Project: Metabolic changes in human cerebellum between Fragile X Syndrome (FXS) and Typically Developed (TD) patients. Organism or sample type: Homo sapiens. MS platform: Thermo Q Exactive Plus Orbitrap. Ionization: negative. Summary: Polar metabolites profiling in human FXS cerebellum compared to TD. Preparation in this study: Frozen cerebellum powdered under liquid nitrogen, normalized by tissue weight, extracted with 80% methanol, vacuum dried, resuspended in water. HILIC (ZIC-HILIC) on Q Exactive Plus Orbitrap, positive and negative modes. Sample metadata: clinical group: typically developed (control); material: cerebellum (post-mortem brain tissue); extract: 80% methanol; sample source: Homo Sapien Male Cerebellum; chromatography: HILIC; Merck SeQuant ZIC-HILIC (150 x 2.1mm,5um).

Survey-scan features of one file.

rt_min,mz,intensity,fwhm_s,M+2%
2.41,581.331,3.0e4,6,-
2.41,468.283,2.9e4,6,-
2.43,723.696,2.6e5,9,-
2.43,383.193,2.1e5,6,-
2.43,427.219,1.9e5,4,-
2.43,102.056,1.7e5,6,-
2.43,916.474,1.6e5,9,-
2.43,78.744,1.6e5,6,-
2.43,78.707,1.4e5,6,-
2.43,103.557,1.4e5,6,-
2.43,103.502,1.3e5,9,-
2.43,880.462,1.2e5,7,-
2.43,101.942,1.1e5,7,-
2.43,101.998,1.0e5,6,-
2.43,614.287,9.8e4,7,-
2.43,930.488,9.7e4,7,-
2.43,302.042,9.4e4,6,-
2.43,903.465,8.9e4,6,-
2.43,206.082,8.8e4,4,-
2.43,218.082,8.6e4,4,-
2.43,637.176,8.3e4,4,-
2.43,727.038,8.1e4,9,-
2.43,727.706,7.8e4,9,-
2.43,79.745,7.0e4,6,-
2.43,102.111,6.8e4,6,-
2.43,79.782,5.9e4,7,-
2.43,611.318,5.9e4,7,-
2.43,275.105,5.9e4,6,-
2.43,329.081,5.8e4,8,-
2.43,611.043,5.4e4,6,-
2.43,625.040,5.4e4,4,-
2.43,243.135,5.3e4,5,-
2.43,427.256,4.4e4,4,-
2.43,495.102,4.4e4,6,-
2.43,917.888,4.4e4,6,-
2.43,551.219,4.3e4,6,-
2.43,79.819,4.3e4,6,-
2.43,78.743,4.0e4,6,-
2.43,407.280,3.8e4,6,-
2.43,401.241,3.7e4,6,-
2.43,103.500,3.6e4,7,-
2.43,369.156,3.6e4,9,-
2.43,624.789,3.5e4,6,-
2.43,713.356,3.4e4,7,-
2.43,326.208,3.4e4,7,-
2.43,699.006,3.4e4,4,-
2.43,787.454,3.3e4,13,-
2.43,78.706,3.3e4,6,-
2.43,299.089,3.3e4,4,-
2.43,254.698,3.2e4,5,-
2.43,464.302,3.1e4,4,-
2.43,336.018,2.9e4,7,-
2.43,259.130,1.5e5,6,14
2.43,247.112,1.3e5,10,-
2.43,227.140,1.3e5,10,18
2.43,614.538,1.1e5,7,-
2.43,339.166,9.0e4,6,-
2.43,621.295,6.7e4,6,-
2.43,621.546,6.0e4,7,-
2.43,322.126,5.7e4,6,-
2.43,290.088,3.9e4,8,-
2.43,286.177,3.5e4,6,-
2.43,383.230,3.3e4,6,-
2.43,314.173,3.2e4,4,-
2.43,344.183,3.1e4,4,-
2.45,945.511,1.7e5,12,-
2.45,819.386,4.4e4,6,-
2.45,141.066,4.2e4,7,-
2.45,258.044,3.6e4,12,-
2.45,610.792,3.6e4,10,-
2.45,990.510,3.3e4,6,-
2.45,139.006,2.9e4,25,-
2.46,293.151,5.9e4,56,-
2.46,603.784,4.7e4,11,-
2.46,574.270,3.7e4,7,-
2.48,203.001,2.2e5,9,-
2.48,196.010,1.0e5,12,-
2.48,604.035,6.3e4,9,-
2.48,184.097,4.9e4,23,-
2.48,928.974,3.9e4,9,-
2.48,553.190,3.8e4,10,-
2.48,588.286,3.3e4,7,-
2.48,490.177,3.2e4,13,-
2.50,302.151,3.0e4,47,-
2.50,155.070,2.8e4,9,-
2.53,299.046,4.1e4,22,-
2.53,436.092,5.4e4,7,-
2.55,173.990,4.3e4,7,-
2.55,140.071,3.4e4,45,-
2.58,158.892,3.7e4,22,-
2.58,143.034,2.8e4,20,-
2.60,180.033,2.1e5,13,-
2.60,134.006,1.8e5,16,-
2.60,241.119,8.8e4,38,-
2.60,151.039,7.0e4,22,-
2.60,203.064,5.3e4,205,-
2.60,169.122,3.8e4,72,-
2.60,162.055,3.8e4,12,-
2.63,157.051,2.5e5,12,-
2.63,150.066,2.4e5,12,-
